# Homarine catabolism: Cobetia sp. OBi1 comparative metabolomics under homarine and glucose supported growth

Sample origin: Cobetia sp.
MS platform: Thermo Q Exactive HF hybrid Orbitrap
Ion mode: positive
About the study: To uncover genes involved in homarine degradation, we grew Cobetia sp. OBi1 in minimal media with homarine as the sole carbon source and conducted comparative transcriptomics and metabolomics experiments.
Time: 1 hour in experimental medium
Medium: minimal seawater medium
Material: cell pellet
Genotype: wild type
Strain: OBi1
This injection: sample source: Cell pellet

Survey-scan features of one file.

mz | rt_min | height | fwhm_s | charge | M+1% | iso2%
153.091 | 3.77 | 8.3e3 | 12 | - | - | -
408.368 | 3.77 | 8.1e3 | 7 | - | - | -
298.090 | 3.79 | 8.2e4 | 29 | 1 | 11 | -
278.113 | 3.79 | 2.1e4 | 29 | - | - | -
323.171 | 3.79 | 1.9e4 | 20 | - | - | -
469.938 | 3.79 | 1.1e4 | 48 | - | - | -
552.871 | 3.79 | 9.9e3 | 97 | - | - | -
314.064 | 3.80 | 1.2e4 | 44 | - | - | -
226.180 | 3.80 | 1.0e4 | 121 | - | - | -
291.106 | 3.80 | 8.5e3 | 21 | - | - | -
187.080 | 3.80 | 7.3e3 | 14 | - | - | -
339.345 | 3.82 | 1.3e4 | 47 | - | - | -
227.083 | 3.82 | 8.3e3 | 12 | - | - | -
474.894 | 3.84 | 1.2e4 | 114 | - | - | -
312.910 | 3.84 | 7.4e3 | 27 | - | - | -
379.171 | 3.85 | 2.3e4 | 22 | - | - | -
156.999 | 3.85 | 9.9e3 | 14 | - | - | -
258.243 | 3.85 | 9.0e3 | 11 | - | - | -
164.101 | 3.87 | 4.5e4 | 8 | - | - | -
315.301 | 3.87 | 2.5e4 | 22 | - | - | -
180.121 | 3.87 | 9.8e3 | 6 | - | - | -
172.097 | 3.87 | 8.2e3 | 23 | - | - | -
216.171 | 3.89 | 1.6e4 | 8 | - | - | -
493.327 | 3.89 | 1.3e4 | 167 | - | - | -
237.946 | 3.89 | 9.0e3 | 27 | - | - | -
145.097 | 3.89 | 8.2e3 | 42 | - | - | -
244.264 | 3.90 | 2.4e4 | 81 | - | - | -
332.186 | 3.90 | 9.8e3 | 100 | - | - | -
423.183 | 3.92 | 1.2e4 | 78 | - | - | -
139.087 | 3.92 | 9.2e3 | 27 | - | - | -
235.012 | 3.92 | 8.3e3 | 20 | - | - | -
122.060 | 3.92 | 7.6e3 | 21 | - | - | -
258.170 | 3.94 | 1.1e4 | 11 | - | - | -
272.258 | 3.94 | 1.1e4 | 127 | - | - | -
350.326 | 3.94 | 8.7e3 | 8 | - | - | -
182.118 | 3.94 | 8.5e3 | 9 | - | - | -
132.965 | 3.94 | 8.0e3 | 18 | - | - | -
117.139 | 3.94 | 7.8e3 | 8 | - | - | -
154.123 | 3.94 | 7.4e3 | 24 | - | - | -
384.358 | 3.96 | 1.1e4 | 91 | - | - | -
142.098 | 3.96 | 9.1e3 | 49 | - | - | -
236.917 | 3.96 | 8.8e3 | 49 | - | - | -
210.058 | 3.96 | 7.4e3 | 23 | - | - | -
150.077 | 4.01 | 1.2e4 | 29 | - | - | -
85.040 | 4.01 | 9.4e3 | 17 | - | - | -
219.899 | 4.01 | 7.7e3 | 22 | - | - | -
167.107 | 4.08 | 8.1e3 | 32 | - | - | -
242.100 | 4.09 | 2.2e4 | 26 | - | - | -
357.098 | 4.09 | 1.1e4 | 75 | - | - | -
452.395 | 4.09 | 9.5e3 | 27 | - | - | -
226.082 | 4.09 | 8.2e3 | 17 | - | - | -
182.093 | 4.11 | 9.8e3 | 17 | - | - | -
478.865 | 4.11 | 7.7e3 | 6 | - | - | -
258.243 | 4.11 | 7.6e3 | 13 | - | - | -
475.297 | 4.19 | 1.0e4 | 96 | - | - | -
400.244 | 4.19 | 8.4e3 | 17 | - | - | -
439.101 | 4.19 | 7.9e3 | 16 | - | - | -
99.100 | 4.23 | 7.3e3 | 26 | - | - | -
228.134 | 4.24 | 1.0e4 | 26 | - | - | -
337.047 | 4.26 | 9.0e3 | 10 | - | - | -
202.108 | 4.26 | 8.7e3 | 39 | - | - | -
355.102 | 4.26 | 8.5e3 | 7 | - | - | -
153.091 | 4.26 | 8.4e3 | 33 | - | - | -
181.170 | 4.26 | 8.3e3 | 7 | - | - | -
185.184 | 4.26 | 8.2e3 | 26 | - | - | -
239.149 | 4.26 | 8.1e3 | 56 | - | - | -
195.960 | 4.28 | 1.8e4 | 24 | - | - | -
88.022 | 4.30 | 2.6e4 | 47 | - | - | -
526.431 | 4.30 | 9.1e3 | 12 | - | - | -
96.056 | 4.31 | 6.4e4 | 12 | - | - | -
107.061 | 4.31 | 5.0e4 | 18 | - | - | -
120.056 | 4.31 | 4.4e4 | 8 | - | - | -
106.066 | 4.31 | 2.6e4 | 18 | - | - | -
125.082 | 4.31 | 2.3e4 | 60 | - | - | -
134.097 | 4.31 | 1.6e4 | 18 | - | - | -
105.070 | 4.31 | 1.2e4 | 12 | - | - | -
113.046 | 4.31 | 1.2e4 | 26 | - | - | -
121.051 | 4.31 | 9.6e3 | 8 | - | - | -
114.128 | 4.31 | 9.5e3 | 10 | - | - | -
304.175 | 4.31 | 8.9e3 | 8 | - | - | -
228.232 | 4.31 | 8.8e3 | 41 | - | - | -
442.869 | 4.31 | 8.7e3 | 15 | - | - | -
70.041 | 4.31 | 8.7e3 | 14 | - | - | -
520.354 | 4.31 | 8.6e3 | 12 | - | - | -
226.054 | 4.31 | 8.2e3 | 7 | - | - | -
364.233 | 4.31 | 8.1e3 | 12 | - | - | -
192.175 | 4.31 | 7.9e3 | 5 | - | - | -
114.066 | 4.31 | 7.6e3 | 13 | - | - | -
377.146 | 4.33 | 3.4e4 | 31 | - | - | -
219.035 | 4.33 | 3.0e4 | 16 | - | - | -
86.097 | 4.33 | 3.0e4 | 24 | - | - | -
212.074 | 4.33 | 2.7e4 | 20 | - | - | -
85.051 | 4.33 | 1.7e4 | 12 | - | - | -
188.858 | 4.33 | 1.6e4 | 28 | - | - | -
126.078 | 4.33 | 1.6e4 | 5 | - | - | -
97.051 | 4.33 | 1.4e4 | 10 | - | - | -
135.067 | 4.33 | 1.2e4 | 5 | - | - | -
122.060 | 4.33 | 1.2e4 | 25 | - | - | -
210.058 | 4.33 | 1.1e4 | 27 | - | - | -
236.986 | 4.33 | 9.7e3 | 10 | - | - | -
124.112 | 4.33 | 9.4e3 | 12 | - | - | -
164.107 | 4.33 | 9.0e3 | 31 | - | - | -
150.128 | 4.33 | 9.0e3 | 22 | - | - | -
304.285 | 4.33 | 8.6e3 | 14 | - | - | -
157.061 | 4.33 | 8.2e3 | 19 | - | - | -
130.065 | 4.33 | 7.4e3 | 10 | - | - | -
245.026 | 4.34 | 2.6e4 | 19 | - | - | -
312.229 | 4.34 | 1.3e4 | 16 | - | - | -
336.326 | 4.34 | 1.2e4 | 38 | - | - | -
172.153 | 4.34 | 1.1e4 | 35 | - | - | -
158.097 | 4.34 | 9.8e3 | 11 | - | - | -
199.049 | 4.34 | 7.9e3 | 15 | - | - | -
318.191 | 4.36 | 1.0e4 | 75 | - | - | -
60.058 | 4.38 | 2.3e4 | 24 | - | - | -
94.053 | 4.38 | 1.3e4 | 297 | - | - | -
139.988 | 4.38 | 9.2e3 | 6 | - | - | -
195.088 | 4.38 | 7.6e3 | 6 | - | - | -
120.091 | 4.40 | 8.5e3 | 9 | - | - | -
123.081 | 4.41 | 1.5e4 | 18 | - | - | -
211.108 | 4.41 | 9.4e3 | 51 | - | - | -
362.217 | 4.41 | 9.3e3 | 53 | - | - | -
117.066 | 4.41 | 9.3e3 | 16 | - | - | -
188.128 | 4.41 | 8.0e3 | 41 | - | - | -
182.165 | 4.43 | 8.0e4 | 173 | - | - | -
564.145 | 4.43 | 1.8e4 | 38 | - | - | -
171.138 | 4.43 | 1.1e4 | 50 | - | - | -
316.285 | 4.43 | 9.1e3 | 118 | - | - | -
186.222 | 4.43 | 9.0e3 | 15 | - | - | -
180.102 | 4.43 | 8.2e3 | 19 | - | - | -
113.060 | 4.43 | 8.2e3 | 17 | - | - | -
128.071 | 4.45 | 3.1e4 | 85 | - | - | -
233.112 | 4.45 | 1.2e4 | 49 | - | - | -
382.150 | 4.45 | 1.1e4 | 38 | - | - | -
164.136 | 4.45 | 1.0e4 | 15 | - | - | -
150.091 | 4.45 | 9.0e3 | 55 | - | - | -
272.142 | 4.45 | 8.1e3 | 15 | - | - | -
120.102 | 4.48 | 1.4e4 | 13 | - | - | -
183.149 | 4.48 | 1.1e4 | 60 | - | - | -
251.985 | 4.48 | 9.1e3 | 83 | - | - | -
354.940 | 4.48 | 8.8e3 | 9 | - | - | -
226.180 | 4.48 | 8.1e3 | 19 | - | - | -
213.910 | 4.49 | 3.1e4 | 30 | - | - | -
290.086 | 4.49 | 3.0e4 | 26 | - | - | -
60.058 | 4.49 | 2.9e4 | 6 | - | - | -
183.169 | 4.49 | 1.3e4 | 13 | - | - | -
99.100 | 4.49 | 1.1e4 | 14 | - | - | -
254.937 | 4.49 | 1.0e4 | 34 | - | - | -
154.123 | 4.49 | 9.8e3 | 39 | - | - | -
178.073 | 4.49 | 8.2e3 | 15 | - | - | -
130.065 | 4.49 | 7.5e3 | 6 | - | - | -
258.279 | 4.51 | 1.7e4 | 49 | - | - | -
185.184 | 4.51 | 8.1e3 | 10 | - | - | -
334.222 | 4.51 | 8.0e3 | 5 | - | - | -
182.118 | 4.53 | 8.8e3 | 6 | - | - | -
121.101 | 4.53 | 8.8e3 | 22 | - | - | -
150.027 | 4.53 | 7.4e3 | 9 | - | - | -
93.041 | 4.54 | 2.8e4 | 304 | - | - | -
405.135 | 4.54 | 1.8e4 | 23 | - | - | -
68.050 | 4.54 | 1.1e4 | 176 | - | - | -
140.143 | 4.54 | 1.1e4 | 40 | - | - | -
172.884 | 4.56 | 5.1e4 | 29 | - | - | -
568.127 | 4.56 | 1.9e4 | 30 | - | - | -
226.160 | 4.56 | 1.5e4 | 39 | - | - | -
67.042 | 4.56 | 1.4e4 | 27 | - | - | -
360.181 | 4.56 | 1.3e4 | 49 | - | - | -
126.128 | 4.56 | 1.1e4 | 17 | - | - | -
97.051 | 4.56 | 1.1e4 | 4 | - | - | -
385.158 | 4.56 | 1.1e4 | 24 | - | - | -
291.272 | 4.56 | 1.1e4 | 119 | - | - | -
127.123 | 4.56 | 1.0e4 | 17 | - | - | -
142.098 | 4.56 | 9.1e3 | 11 | - | - | -
383.971 | 4.56 | 8.8e3 | 19 | - | - | -
108.045 | 4.56 | 8.1e3 | 17 | - | - | -
181.102 | 4.58 | 4.8e4 | 39 | - | - | -
247.166 | 4.58 | 2.1e4 | 133 | - | - | -
272.258 | 4.58 | 1.1e4 | 8 | - | - | -
85.040 | 4.58 | 9.2e3 | 39 | - | - | -
170.060 | 4.59 | 3.5e4 | 22 | - | - | -
207.018 | 4.59 | 1.1e4 | 53 | - | - | -
165.114 | 4.59 | 1.0e4 | 107 | - | - | -
218.212 | 4.59 | 1.0e4 | 37 | - | - | -
65.027 | 4.59 | 9.1e3 | 9 | - | - | -
136.102 | 4.59 | 9.1e3 | 13 | - | - | -
245.096 | 4.59 | 8.8e3 | 13 | - | - | -
288.180 | 4.59 | 7.8e3 | 13 | - | - | -
95.050 | 4.61 | 1.3e4 | 19 | - | - | -
234.186 | 4.61 | 1.1e4 | 16 | - | - | -
113.060 | 4.61 | 9.8e3 | 8 | - | - | -
73.065 | 4.61 | 8.8e3 | 8 | - | - | -
267.780 | 4.61 | 8.1e3 | 10 | - | - | -
123.081 | 4.63 | 1.6e4 | 17 | - | - | -
260.151 | 4.63 | 1.4e4 | 34 | - | - | -
339.920 | 4.63 | 1.2e4 | 5 | - | - | -
108.058 | 4.63 | 8.7e3 | 15 | - | - | -
168.069 | 4.63 | 8.4e3 | 10 | - | - | -
141.113 | 4.64 | 9.4e4 | 29 | - | - | -
272.092 | 4.64 | 7.9e4 | 24 | - | - | -
576.138 | 4.64 | 2.4e4 | 27 | - | - | -
217.118 | 4.64 | 2.2e4 | 25 | - | - | -
346.081 | 4.64 | 1.8e4 | 11 | - | - | -
785.180 | 4.64 | 1.6e4 | 28 | - | - | -
134.090 | 4.64 | 1.5e4 | 34 | - | - | -
438.379 | 4.64 | 1.3e4 | 30 | - | - | -
523.070 | 4.64 | 1.2e4 | 17 | - | - | -
182.118 | 4.64 | 1.0e4 | 8 | - | - | -
174.185 | 4.64 | 9.8e3 | 26 | - | - | -
139.018 | 4.64 | 9.5e3 | 10 | - | - | -
133.084 | 4.64 | 9.0e3 | 12 | - | - | -
162.076 | 4.66 | 8.0e4 | 57 | - | - | -
225.207 | 4.66 | 6.6e4 | 85 | 1 | 17 | -
518.085 | 4.66 | 6.5e4 | 35 | - | - | -
480.195 | 4.66 | 2.4e4 | 20 | - | - | -
540.067 | 4.66 | 2.0e4 | 34 | - | - | -
84.045 | 4.66 | 1.6e4 | 84 | - | - | -
428.276 | 4.66 | 1.5e4 | 18 | - | - | -
450.055 | 4.66 | 1.4e4 | 22 | - | - | -
182.191 | 4.66 | 1.3e4 | 10 | - | - | -
442.868 | 4.66 | 1.1e4 | 24 | - | - | -
306.192 | 4.66 | 8.3e3 | 8 | - | - | -
279.019 | 4.66 | 7.5e3 | 10 | - | - | -
140.050 | 4.67 | 2.0e4 | 26 | - | - | -
230.140 | 4.67 | 1.8e4 | 130 | - | - | -
372.078 | 4.67 | 1.4e4 | 29 | - | - | -
484.177 | 4.67 | 1.4e4 | 23 | - | - | -
403.026 | 4.67 | 1.2e4 | 7 | - | - | -
183.149 | 4.67 | 1.0e4 | 12 | - | - | -
461.181 | 4.67 | 9.7e3 | 19 | - | - | -
180.096 | 4.67 | 8.7e3 | 19 | - | - | -
109.051 | 4.69 | 3.4e4 | 15 | - | - | -
251.991 | 4.69 | 2.5e4 | 164 | - | - | -
122.071 | 4.69 | 2.4e4 | 11 | - | - | -
198.124 | 4.69 | 1.1e4 | 34 | - | - | -
136.475 | 4.69 | 1.1e4 | 5 | - | - | -
151.087 | 4.69 | 1.1e4 | 120 | - | - | -
187.144 | 4.69 | 1.0e4 | 50 | - | - | -
350.327 | 4.69 | 8.9e3 | 14 | - | - | -
119.084 | 4.69 | 8.7e3 | 23 | - | - | -
85.068 | 4.69 | 8.4e3 | 7 | - | - | -
139.095 | 4.69 | 8.2e3 | 10 | - | - | -
479.192 | 4.71 | 8.9e4 | 31 | - | - | -
135.097 | 4.71 | 6.4e4 | 37 | - | - | -
237.911 | 4.71 | 3.4e4 | 35 | - | - | -
472.038 | 4.71 | 2.1e4 | 26 | - | - | -
269.249 | 4.71 | 1.5e4 | 27 | - | - | -
394.353 | 4.71 | 1.4e4 | 35 | - | - | -
318.300 | 4.71 | 1.4e4 | 33 | - | - | -
519.088 | 4.71 | 1.2e4 | 11 | - | - | -
211.108 | 4.71 | 1.0e4 | 6 | - | - | -
550.015 | 4.71 | 9.7e3 | 19 | - | - | -
171.186 | 4.71 | 8.9e3 | 7 | - | - | -
481.188 | 4.71 | 8.7e3 | 16 | - | - | -
95.024 | 4.73 | 9.5e4 | 313 | - | - | -
294.952 | 4.73 | 1.9e4 | 37 | - | - | -
90.111 | 4.73 | 9.9e3 | 17 | - | - | -
89.073 | 4.73 | 7.8e3 | 13 | - | - | -
105.043 | 4.74 | 8.0e4 | 182 | - | - | -
124.087 | 4.74 | 7.1e4 | 126 | - | - | -
135.650 | 4.74 | 2.4e4 | 14 | - | - | -
82.053 | 4.74 | 2.4e4 | 300 | - | - | -
136.475 | 4.74 | 2.0e4 | 4 | - | - | -
266.967 | 4.74 | 1.5e4 | 13 | - | - | -
396.395 | 4.74 | 1.4e4 | 105 | - | - | -
265.104 | 4.74 | 1.4e4 | 23 | - | - | -
228.232 | 4.74 | 1.3e4 | 16 | - | - | -
126.091 | 4.74 | 1.2e4 | 17 | - | - | -
225.066 | 4.74 | 1.1e4 | 11 | - | - | -
82.066 | 4.74 | 1.0e4 | 71 | - | - | -
199.049 | 4.74 | 9.5e3 | 12 | - | - | -
153.102 | 4.74 | 8.8e3 | 11 | - | - | -
177.088 | 4.76 | 4.3e4 | 22 | - | - | -
653.139 | 4.76 | 3.1e4 | 20 | - | - | -
133.064 | 4.76 | 2.3e4 | 268 | - | - | -
139.097 | 4.76 | 1.8e4 | 10 | - | - | -
241.008 | 4.76 | 1.7e4 | 23 | - | - | -
107.967 | 4.76 | 1.6e4 | 35 | - | - | -
158.044 | 4.76 | 1.3e4 | 22 | - | - | -
117.066 | 4.76 | 1.1e4 | 21 | - | - | -
423.183 | 4.76 | 1.1e4 | 11 | - | - | -
243.207 | 4.76 | 1.1e4 | 15 | - | - | -
139.086 | 4.76 | 9.9e3 | 9 | - | - | -
142.117 | 4.76 | 9.4e3 | 14 | - | - | -
228.123 | 4.76 | 8.8e3 | 9 | - | - | -
82.865 | 4.76 | 8.3e3 | 6 | - | - | -
138.062 | 4.78 | 2.6e4 | 18 | - | - | -
90.055 | 4.78 | 1.2e4 | 25 | - | - | -
136.475 | 4.79 | 2.2e4 | 4 | - | - | -
582.402 | 4.79 | 1.5e4 | 14 | - | - | -
128.144 | 4.79 | 1.3e4 | 46 | - | - | -
140.011 | 4.79 | 1.2e4 | 35 | - | - | -
130.065 | 4.79 | 9.2e3 | 9 | - | - | -
109.051 | 4.81 | 3.4e4 | 16 | - | - | -
288.290 | 4.81 | 2.2e4 | 158 | - | - | -
136.179 | 4.81 | 1.5e4 | 19 | - | - | -
220.170 | 4.81 | 1.4e4 | 79 | - | - | -
362.217 | 4.81 | 9.8e3 | 19 | - | - | -
94.046 | 4.82 | 1.0e4 | 18 | - | - | -
332.186 | 4.82 | 9.3e3 | 6 | - | - | -
142.050 | 4.84 | 3.2e4 | 33 | - | - | -
221.121 | 4.84 | 2.3e4 | 30 | - | - | -
94.040 | 4.84 | 2.2e4 | 26 | - | - | -
164.007 | 4.84 | 2.0e4 | 36 | - | - | -
400.888 | 4.84 | 1.4e4 | 28 | - | - | -
151.092 | 4.84 | 1.1e4 | 20 | - | - | -
239.149 | 4.84 | 1.1e4 | 14 | - | - | -
150.092 | 4.84 | 1.0e4 | 6 | - | - | -
160.062 | 4.86 | 7.9e4 | 28 | - | - | -
106.053 | 4.86 | 4.7e4 | 304 | - | - | -
239.010 | 4.86 | 3.9e4 | 20 | - | - | -
97.048 | 4.86 | 2.5e4 | 20 | - | - | -
473.397 | 4.86 | 1.9e4 | 23 | - | - | -
252.939 | 4.86 | 1.7e4 | 34 | - | - | -
150.027 | 4.86 | 1.2e4 | 16 | - | - | -
121.101 | 4.86 | 1.1e4 | 14 | - | - | -
522.099 | 4.86 | 1.1e4 | 16 | - | - | -
120.056 | 4.86 | 1.1e4 | 7 | - | - | -
86.084 | 4.86 | 1.0e4 | 57 | - | - | -
488.991 | 4.86 | 9.7e3 | 17 | - | - | -
234.919 | 4.86 | 8.7e3 | 17 | - | - | -
432.103 | 4.87 | 2.2e4 | 25 | - | - | -
136.475 | 4.87 | 1.9e4 | 7 | - | - | -
374.194 | 4.87 | 1.5e4 | 23 | - | - | -
202.217 | 4.87 | 1.5e4 | 69 | - | - | -
135.054 | 4.87 | 1.3e4 | 22 | - | - | -
384.359 | 4.87 | 1.2e4 | 13 | - | - | -
156.138 | 4.87 | 1.2e4 | 4 | - | - | -
459.132 | 4.87 | 1.1e4 | 18 | - | - | -
105.070 | 4.87 | 9.6e3 | 24 | - | - | -
115.076 | 4.87 | 9.3e3 | 24 | - | - | -
191.111 | 4.87 | 8.9e3 | 6 | - | - | -
319.055 | 4.87 | 8.4e3 | 10 | - | - | -
187.127 | 4.87 | 7.5e3 | 9 | - | - | -
139.098 | 4.89 | 4.9e4 | 6 | - | - | -
124.039 | 4.89 | 1.8e4 | 7 | - | - | -
126.066 | 4.89 | 1.6e4 | 23 | - | - | -
445.165 | 4.89 | 9.4e3 | 12 | - | - | -
91.055 | 4.91 | 4.1e4 | 39 | - | - | -
123.081 | 4.91 | 1.8e4 | 18 | - | - | -
157.061 | 4.91 | 9.3e3 | 11 | - | - | -
350.326 | 4.91 | 8.5e3 | 11 | - | - | -
521.097 | 4.92 | 7.2e4 | 18 | - | - | -
210.050 | 4.92 | 4.4e4 | 21 | - | - | -
444.096 | 4.92 | 4.2e4 | 22 | - | - | -
347.150 | 4.92 | 3.5e4 | 24 | - | - | -
357.967 | 4.92 | 2.8e4 | 33 | - | - | -
135.978 | 4.92 | 2.5e4 | 6 | - | - | -
343.295 | 4.92 | 2.5e4 | 160 | - | - | -
136.144 | 4.92 | 2.2e4 | 14 | - | - | -
386.977 | 4.92 | 1.6e4 | 17 | - | - | -
339.345 | 4.92 | 1.3e4 | 23 | - | - | -
145.097 | 4.92 | 1.3e4 | 17 | - | - | -
98.060 | 4.92 | 1.3e4 | 15 | - | - | -
95.050 | 4.92 | 1.1e4 | 11 | - | - | -
168.123 | 4.92 | 1.1e4 | 9 | - | - | -
100.051 | 4.92 | 1.1e4 | 13 | - | - | -
189.020 | 4.92 | 1.0e4 | 15 | - | - | -
403.026 | 4.92 | 1.0e4 | 19 | - | - | -
336.326 | 4.92 | 9.0e3 | 15 | - | - | -
337.047 | 4.92 | 7.7e3 | 14 | - | - | -
144.081 | 4.94 | 7.9e4 | 22 | - | - | -
275.277 | 4.94 | 2.6e4 | 301 | - | - | -
473.111 | 4.94 | 1.6e4 | 7 | - | - | -
430.036 | 4.94 | 1.5e4 | 33 | - | - | -
134.096 | 4.94 | 1.4e4 | 10 | - | - | -
244.064 | 4.94 | 1.2e4 | 20 | - | - | -
239.149 | 4.94 | 9.3e3 | 9 | - | - | -
552.871 | 4.94 | 9.3e3 | 11 | - | - | -
183.169 | 4.94 | 9.2e3 | 5 | - | - | -
165.114 | 4.94 | 8.9e3 | 14 | - | - | -
251.985 | 4.94 | 8.2e3 | 9 | - | - | -
139.098 | 4.96 | 6.8e4 | 10 | - | - | -
241.155 | 4.96 | 3.3e4 | 302 | - | - | -
107.050 | 4.96 | 2.9e4 | 19 | - | - | -
131.049 | 4.96 | 2.5e4 | 14 | - | - | -
387.046 | 4.96 | 1.7e4 | 21 | - | - | -
279.095 | 4.96 | 1.4e4 | 14 | - | - | -
167.083 | 4.96 | 1.3e4 | 15 | - | - | -
279.019 | 4.96 | 1.2e4 | 10 | - | - | -
123.100 | 4.96 | 1.1e4 | 134 | - | - | -
122.060 | 4.96 | 1.0e4 | 17 | - | - | -
208.181 | 4.96 | 9.6e3 | 18 | - | - | -
149.014 | 4.97 | 7.4e4 | 39 | - | - | -
416.067 | 4.97 | 3.4e4 | 22 | - | - | -
129.066 | 4.97 | 3.0e4 | 16 | - | - | -
190.086 | 4.97 | 1.6e4 | 18 | - | - | -
288.944 | 4.97 | 1.1e4 | 14 | - | - | -
165.139 | 4.97 | 1.1e4 | 24 | - | - | -
176.139 | 4.97 | 1.0e4 | 18 | - | - | -
576.137 | 4.97 | 1.0e4 | 6 | - | - | -
174.185 | 4.97 | 1.0e4 | 18 | - | - | -
107.045 | 4.97 | 9.9e3 | 12 | - | - | -
226.211 | 4.97 | 9.5e3 | 9 | - | - | -
250.942 | 4.99 | 1.4e4 | 36 | - | - | -
180.102 | 4.99 | 8.6e3 | 6 | - | - | -
150.108 | 4.99 | 7.4e3 | 10 | - | - | -
148.060 | 5.00 | 1.1e4 | 7 | - | - | -
99.100 | 5.00 | 8.1e3 | 7 | - | - | -
335.978 | 5.02 | 2.8e4 | 37 | - | - | -
100.040 | 5.02 | 1.2e4 | 23 | - | - | -
384.403 | 5.02 | 9.4e3 | 13 | - | - | -
213.093 | 5.02 | 8.6e3 | 6 | - | - | -
